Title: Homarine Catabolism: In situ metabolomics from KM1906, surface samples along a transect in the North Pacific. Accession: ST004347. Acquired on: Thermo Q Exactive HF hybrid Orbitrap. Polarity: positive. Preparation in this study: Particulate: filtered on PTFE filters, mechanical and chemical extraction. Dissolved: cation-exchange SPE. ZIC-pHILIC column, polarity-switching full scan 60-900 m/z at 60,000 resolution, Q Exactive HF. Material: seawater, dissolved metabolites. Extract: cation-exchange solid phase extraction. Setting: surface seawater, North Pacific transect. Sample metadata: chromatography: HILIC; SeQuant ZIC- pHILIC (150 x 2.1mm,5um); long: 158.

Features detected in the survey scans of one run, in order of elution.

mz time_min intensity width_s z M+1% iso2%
216.159 9.65 1.6e4 15 - - -
184.035 9.66 5.0e4 12 - - -
151.061 9.66 2.0e4 15 - - -
99.067 9.66 1.7e4 7 - - -
141.983 9.66 1.5e4 5 - - -
213.036 9.68 4.8e4 16 - - -
188.035 9.68 2.3e4 16 - - -
102.055 9.68 2.2e4 12 - - -
261.144 9.68 1.7e4 64 - - -
109.065 9.68 1.6e4 15 - - -
152.046 9.69 5.8e4 15 - - -
227.279 9.69 2.2e4 31 - - -
315.920 9.69 1.5e4 9 - - -
553.870 9.69 1.5e4 12 - - -
196.080 9.69 1.5e4 9 - - -
151.097 9.71 2.0e4 15 - - -
228.123 9.71 1.8e4 6 - - -
71.050 9.71 1.6e4 45 - - -
124.100 9.72 1.5e4 8 - - -
235.081 9.74 7.0e4 74 - - -
106.075 9.74 2.0e4 85 - - -
148.039 9.74 2.0e4 25 - - -
188.092 9.74 1.7e4 18 - - -
128.071 9.74 1.6e4 18 - - -
244.060 9.75 7.4e4 18 - - -
187.144 9.75 6.5e4 18 - - -
188.027 9.75 1.8e4 78 - - -
210.930 9.75 1.7e4 14 - - -
259.071 9.77 3.2e4 17 - - -
353.936 9.77 2.3e4 38 - - -
128.057 9.77 2.1e4 19 - - -
222.950 9.77 1.7e4 10 - - -
178.107 9.79 4.9e4 24 - - -
396.395 9.79 2.4e4 63 - - -
183.102 9.79 2.2e4 49 - - -
392.960 9.79 1.7e4 10 - - -
193.134 9.79 1.7e4 26 - - -
127.112 9.79 1.6e4 8 - - -
164.971 9.80 1.7e4 14 - - -
73.065 9.80 1.7e4 25 - - -
185.117 9.80 1.6e4 33 - - -
179.074 9.82 8.3e4 18 - - -
63.027 9.82 2.7e4 16 - - -
78.956 9.82 2.0e4 35 - - -
227.278 9.82 1.8e4 14 - - -
574.853 9.82 1.6e4 18 - - -
291.068 9.82 1.5e4 7 - - -
163.116 9.83 3.9e4 18 - - -
250.051 9.85 6.0e4 146 - - -
182.045 9.85 2.7e4 18 - - -
145.097 9.85 2.0e4 77 - - -
109.076 9.85 1.9e4 23 - - -
107.061 9.85 1.9e4 17 - - -
73.085 9.85 1.9e4 15 - - -
144.081 9.85 1.8e4 20 - - -
157.029 9.85 1.6e4 10 - - -
138.091 9.85 1.6e4 8 - - -
202.922 9.85 1.5e4 29 - - -
141.113 9.86 5.8e4 17 - - -
136.047 9.86 5.2e4 15 - - -
161.137 9.86 4.4e4 13 - - -
358.877 9.86 2.0e4 14 - - -
124.099 9.86 2.0e4 10 - - -
229.118 9.86 1.8e4 28 - - -
186.185 9.88 2.1e4 72 - - -
282.030 9.88 1.6e4 6 - - -
357.098 9.88 1.5e4 22 - - -
143.045 9.89 3.9e4 15 - - -
178.123 9.89 2.4e4 140 - - -
136.062 9.89 1.9e4 74 - - -
289.248 9.89 1.8e4 13 - - -
273.145 9.89 1.8e4 18 - - -
92.071 9.89 1.7e4 19 - - -
89.060 9.89 1.6e4 20 - - -
182.081 9.89 1.6e4 9 - - -
316.188 9.91 3.9e4 179 - - -
196.060 9.91 2.9e4 19 - - -
147.076 9.91 2.6e4 24 - - -
111.081 9.91 2.0e4 165 - - -
157.097 9.91 2.0e4 15 - - -
140.082 9.91 2.0e4 126 - - -
153.077 9.91 2.0e4 14 - - -
117.066 9.91 1.9e4 30 - - -
233.056 9.91 1.7e4 19 - - -
129.091 9.91 1.6e4 14 - - -
114.066 9.91 1.5e4 19 - - -
72.045 9.91 1.5e4 40 - - -
100.040 9.92 5.8e4 18 - - -
228.123 9.92 1.8e4 8 - - -
332.185 9.92 1.7e4 34 - - -
188.128 9.92 1.6e4 34 - - -
144.102 9.92 1.6e4 19 - - -
230.175 9.92 1.6e4 16 - - -
198.128 9.92 1.6e4 11 - - -
153.127 9.92 1.5e4 13 - - -
208.934 9.94 3.8e4 128 - - -
226.035 9.94 1.9e4 39 - - -
487.079 9.94 1.9e4 17 - - -
148.039 9.94 1.6e4 8 - - -
214.984 9.95 2.7e4 123 - - -
130.063 9.95 2.6e4 8 - - -
106.053 9.95 1.8e4 13 - - -
268.118 9.95 1.6e4 11 - - -
224.113 9.97 3.9e4 15 - - -
175.108 9.97 3.3e4 14 - - -
75.094 9.97 2.3e4 50 - - -
248.164 9.97 2.1e4 37 - - -
131.082 9.97 2.0e4 29 - - -
218.139 9.97 1.9e4 18 - - -
88.022 9.97 1.6e4 23 - - -
239.026 9.99 3.9e4 18 - - -
108.045 9.99 2.1e4 22 - - -
136.039 9.99 2.1e4 15 - - -
430.024 9.99 2.1e4 19 - - -
176.139 9.99 1.9e4 24 - - -
299.067 9.99 1.7e4 11 - - -
220.118 9.99 1.6e4 12 - - -
128.071 10.00 1.8e4 19 - - -
218.045 10.02 4.8e4 15 - - -
276.995 10.02 2.4e4 19 - - -
96.033 10.02 1.9e4 75 - - -
291.965 10.02 1.5e4 11 - - -
165.058 10.03 6.3e4 16 - - -
168.077 10.03 3.4e4 14 - - -
227.279 10.03 2.0e4 90 - - -
127.112 10.03 2.0e4 31 - - -
109.076 10.05 2.2e4 74 - - -
124.040 10.05 1.6e4 9 - - -
417.847 10.05 1.6e4 39 - - -
141.113 10.06 6.0e4 188 - - -
201.087 10.06 2.0e4 14 - - -
73.085 10.06 1.6e4 19 - - -
151.097 10.08 2.3e4 34 - - -
369.135 10.08 1.8e4 25 - - -
109.065 10.08 1.6e4 21 - - -
186.197 10.09 2.0e4 38 - - -
261.144 10.09 1.9e4 18 - - -
138.055 10.09 1.5e4 19 - - -
200.079 10.09 1.5e4 5 - - -
329.134 10.09 1.5e4 9 - - -
274.932 10.11 1.6e4 21 - - -
116.082 10.11 1.5e4 8 - - -
155.118 10.11 1.5e4 24 - - -
158.046 10.12 2.2e4 14 - - -
340.348 10.12 1.8e4 38 - - -
366.109 10.12 1.7e4 9 - - -
164.971 10.12 1.5e4 7 - - -
205.068 10.14 5.5e4 14 - - -
257.036 10.14 3.9e4 12 - - -
110.060 10.14 2.0e4 69 - - -
213.094 10.14 1.7e4 57 - - -
162.076 10.17 4.0e4 15 - - -
117.066 10.19 3.5e4 24 - - -
133.061 10.19 2.1e4 19 - - -
98.060 10.19 2.1e4 78 - - -
118.998 10.19 1.8e4 24 - - -
381.297 10.19 1.8e4 11 - - -
212.165 10.19 1.7e4 32 - - -
536.781 10.19 1.5e4 6 - - -
170.118 10.19 1.5e4 22 - - -
360.324 10.19 1.5e4 41 - - -
149.117 10.20 1.6e4 12 - - -
196.080 10.20 1.6e4 9 - - -
141.955 10.22 3.9e4 9 - - -
160.982 10.22 2.0e4 23 - - -
378.905 10.22 1.7e4 8 - - -
278.995 10.22 1.5e4 9 - - -
195.076 10.23 4.6e4 15 - - -
202.180 10.23 2.0e4 46 - - -
140.037 10.23 1.8e4 28 - - -
118.089 10.23 1.7e4 12 - - -
243.109 10.23 1.7e4 15 - - -
102.067 10.23 1.5e4 20 - - -
204.106 10.25 2.6e4 14 - - -
147.040 10.27 3.2e4 13 - - -
179.037 10.27 2.1e4 16 - - -
140.143 10.27 1.6e4 28 - - -
139.075 10.27 1.5e4 17 - - -
398.913 10.28 1.9e4 23 - - -
164.981 10.28 1.6e4 39 - - -
122.085 10.28 1.5e4 12 - - -
130.123 10.28 1.5e4 21 - - -
159.076 10.30 2.6e4 17 - - -
142.047 10.30 1.9e4 17 - - -
158.081 10.30 1.6e4 14 - - -
122.081 10.30 1.5e4 14 - - -
120.085 10.31 4.1e4 17 - - -
164.092 10.31 2.1e4 24 - - -
392.960 10.31 1.9e4 25 - - -
170.154 10.31 1.9e4 51 - - -
165.095 10.31 1.5e4 15 - - -
476.891 10.31 1.5e4 28 - - -
220.925 10.31 1.5e4 36 - - -
211.097 10.33 2.6e4 60 - - -
124.100 10.33 1.7e4 16 - - -
185.117 10.33 1.7e4 6 - - -
300.977 10.34 1.8e4 45 - - -
244.060 10.34 1.7e4 18 - - -
368.097 10.34 1.6e4 20 - - -
115.050 10.34 1.5e4 31 - - -
146.092 10.34 1.5e4 22 - - -
261.144 10.34 1.5e4 17 - - -
134.081 10.36 8.6e4 17 - - -
267.002 10.36 4.4e4 13 - - -
245.020 10.36 3.2e4 16 - - -
240.065 10.36 2.5e4 11 - - -
97.017 10.38 7.7e4 89 - - -
176.092 10.38 6.8e4 25 - - -
126.053 10.38 3.0e4 71 - - -
160.097 10.38 1.5e4 13 - - -
223.038 10.41 3.2e4 12 - - -
164.029 10.41 2.6e4 17 - - -
105.070 10.41 1.5e4 27 - - -
105.069 10.43 1.6e4 78 - - -
106.052 10.43 1.6e4 13 - - -
211.071 10.44 1.9e4 18 - - -
183.040 10.44 1.6e4 5 - - -
229.118 10.46 1.7e4 15 - - -
179.064 10.46 1.5e4 33 - - -
416.373 10.46 1.5e4 8 - - -
176.128 10.47 8.4e4 17 - - -
127.075 10.47 2.1e4 172 - - -
102.055 10.47 1.9e4 28 - - -
338.870 10.49 4.4e4 174 - - -
254.004 10.49 2.5e4 12 - - -
143.107 10.49 2.3e4 296 - - -
173.128 10.49 2.1e4 23 - - -
230.175 10.51 1.7e4 19 - - -
203.103 10.52 3.3e4 29 - - -
250.128 10.52 2.2e4 24 - - -
189.123 10.52 1.6e4 28 - - -
196.060 10.52 1.5e4 11 - - -
107.967 10.54 3.0e4 113 - - -
574.853 10.54 2.2e4 37 - - -
360.852 10.54 2.0e4 56 - - -
238.107 10.54 1.7e4 16 - - -
127.112 10.54 1.6e4 12 - - -
157.097 10.54 1.5e4 26 - - -
189.087 10.55 2.2e4 20 - - -
210.076 10.55 2.2e4 50 - - -
227.200 10.55 1.7e4 42 - - -
206.102 10.55 1.5e4 15 - - -
170.117 10.55 1.5e4 13 - - -
269.044 10.57 2.7e4 20 - - -
142.996 10.57 1.6e4 10 - - -
104.107 10.62 4.9e4 50 - - -
303.051 10.62 2.1e4 9 - - -
192.123 10.62 1.7e4 41 - - -
353.936 10.62 1.6e4 31 - - -
122.006 10.62 1.5e4 20 - - -
214.003 10.63 4.7e4 16 - - -
215.037 10.63 3.1e4 20 - - -
360.180 10.63 2.0e4 23 - - -
357.098 10.63 2.0e4 60 - - -
154.025 10.63 1.8e4 10 - - -
160.181 10.63 1.7e4 10 - - -
274.894 10.63 1.6e4 7 - - -
680.481 10.63 1.6e4 16 - - -
369.958 10.63 1.6e4 12 - - -
110.072 10.65 7.1e4 13 - - -
132.043 10.65 4.1e4 14 - - -
129.041 10.65 2.8e4 17 - - -
147.074 10.65 2.5e4 17 - - -
106.052 10.65 1.8e4 25 - - -
138.055 10.65 1.6e4 9 - - -
171.074 10.66 3.9e4 16 - - -
325.033 10.66 2.5e4 10 - - -
176.007 10.66 2.0e4 15 - - -
131.050 10.68 2.4e4 15 - - -
279.975 10.68 1.9e4 16 - - -
529.927 10.68 1.9e4 18 - - -
294.877 10.68 1.7e4 14 - - -
304.900 10.68 1.6e4 4 - - -
366.109 10.68 1.6e4 13 - - -
216.067 10.68 1.5e4 28 - - -
385.099 10.70 1.9e4 14 - - -
183.102 10.70 1.7e4 34 - - -
232.060 10.70 1.7e4 16 - - -
294.155 10.70 1.7e4 16 - - -
170.118 10.70 1.5e4 42 - - -
131.082 10.71 1.8e4 16 - - -
140.107 10.71 1.8e4 127 - - -
153.077 10.71 1.8e4 44 - - -
197.056 10.71 1.7e4 5 - - -
151.096 10.71 1.6e4 9 - - -
382.130 10.73 4.0e4 65 - - -
193.134 10.73 1.8e4 7 - - -
381.297 10.73 1.7e4 29 - - -
284.294 10.73 1.5e4 10 - - -
447.347 10.74 1.5e4 21 - - -
227.275 10.76 1.6e4 6 - - -
60.058 10.77 5.4e4 68 - - -
158.081 10.77 2.2e4 44 - - -
178.058 10.77 1.6e4 5 - - -
128.107 10.79 1.7e4 7 - - -
246.099 10.79 1.7e4 11 - - -
416.374 10.79 1.6e4 23 - - -
116.082 10.79 1.6e4 21 - - -
113.060 10.80 1.8e4 84 - - -
304.175 10.80 1.8e4 12 - - -
203.102 10.80 1.7e4 11 - - -
155.118 10.80 1.6e4 21 - - -
193.053 10.82 7.1e4 29 - - -
476.891 10.82 2.1e4 27 - - -
169.086 10.82 1.9e4 32 - - -
256.059 10.82 1.8e4 10 - - -
162.076 10.82 1.7e4 22 - - -
124.051 10.82 1.6e4 4 - - -
158.096 10.82 1.6e4 12 - - -
139.075 10.82 1.6e4 46 - - -
220.118 10.84 2.4e4 18 - - -
196.975 10.84 2.3e4 31 - - -
179.056 10.85 2.0e4 23 - - -
233.056 10.85 1.5e4 12 - - -
134.100 10.88 3.1e4 16 - - -
188.128 10.88 2.0e4 15 - - -
213.074 10.88 2.0e4 19 - - -
109.065 10.88 1.9e4 44 - - -
132.066 10.90 4.1e4 16 - - -
177.030 10.90 2.8e4 18 - - -
343.054 10.90 2.8e4 18 - - -
171.051 10.91 4.1e4 19 - - -
332.985 10.91 2.2e4 14 - - -
134.019 10.91 1.8e4 11 - - -
212.212 10.91 1.8e4 24 - - -
73.085 10.91 1.6e4 17 - - -
547.916 10.91 1.5e4 8 - - -
120.056 10.93 3.4e4 14 - - -
85.051 10.93 3.3e4 15 - - -
277.098 10.93 2.5e4 25 - - -
123.055 10.93 2.3e4 28 - - -
86.097 10.93 2.2e4 39 - - -
137.057 10.93 2.2e4 13 - - -
196.060 10.93 2.0e4 21 - - -
212.040 10.93 2.0e4 14 - - -
107.061 10.93 2.0e4 15 - - -
113.046 10.93 1.9e4 11 - - -
198.149 10.93 1.9e4 58 - - -
178.058 10.93 1.8e4 4 - - -
268.249 10.93 1.8e4 29 - - -
422.869 10.93 1.7e4 15 - - -
212.165 10.93 1.7e4 22 - - -
230.175 10.93 1.7e4 8 - - -
136.062 10.93 1.6e4 31 - - -
252.045 10.93 1.5e4 35 - - -
245.113 10.94 7.4e4 18 - - -
402.884 10.94 2.5e4 24 - - -
157.097 10.94 1.5e4 16 - - -
261.143 10.96 1.9e4 33 - - -
272.143 10.96 1.8e4 16 - - -
360.324 10.96 1.5e4 12 - - -
133.080 10.98 7.8e4 16 - - -
96.056 10.98 4.7e4 16 - - -
354.099 10.98 3.8e4 116 - - -
129.066 10.98 3.3e4 8 - - -
144.081 10.98 2.3e4 24 - - -
124.040 10.98 2.2e4 8 - - -
153.127 10.98 1.5e4 11 - - -
243.109 10.99 3.6e4 13 - - -
234.040 10.99 2.8e4 20 - - -
187.071 10.99 2.5e4 21 - - -
210.051 10.99 2.2e4 19 - - -
384.403 10.99 2.0e4 86 - - -
133.074 10.99 2.0e4 16 - - -
381.297 10.99 1.9e4 19 - - -
72.045 10.99 1.5e4 10 - - -
304.899 10.99 1.5e4 26 - - -
115.050 10.99 1.5e4 13 - - -
216.097 11.01 4.1e4 4 - - -
134.081 11.01 2.3e4 19 - - -
97.051 11.01 1.8e4 8 - - -
130.123 11.01 1.7e4 18 - - -
360.180 11.01 1.6e4 16 - - -
240.086 11.01 1.6e4 22 - - -
135.067 11.01 1.6e4 13 - - -
288.290 11.02 1.6e4 16 - - -
130.065 11.02 1.5e4 35 - - -
211.044 11.04 1.5e4 7 - - -
77.039 11.05 3.0e4 94 - - -
220.925 11.05 2.3e4 89 - - -
553.871 11.05 2.0e4 27 - - -
460.854 11.05 1.8e4 19 - - -
159.113 11.05 1.7e4 7 - - -
353.936 11.05 1.7e4 47 - - -
150.091 11.05 1.6e4 9 - - -
198.128 11.05 1.6e4 7 - - -
227.200 11.07 1.7e4 25 - - -
124.041 11.07 1.7e4 31 - - -
294.877 11.07 1.7e4 31 - - -
188.128 11.07 1.7e4 16 - - -
60.058 11.08 5.8e4 29 - - -
279.903 11.08 4.3e4 46 - - -
219.936 11.08 1.5e4 11 - - -
335.978 11.10 4.8e4 104 - - -
417.846 11.10 1.9e4 20 - - -
71.050 11.10 1.6e4 92 - - -
303.119 11.10 1.6e4 12 - - -
209.153 11.10 1.5e4 21 - - -
368.097 11.11 2.2e4 34 - - -
234.133 11.11 2.1e4 71 - - -
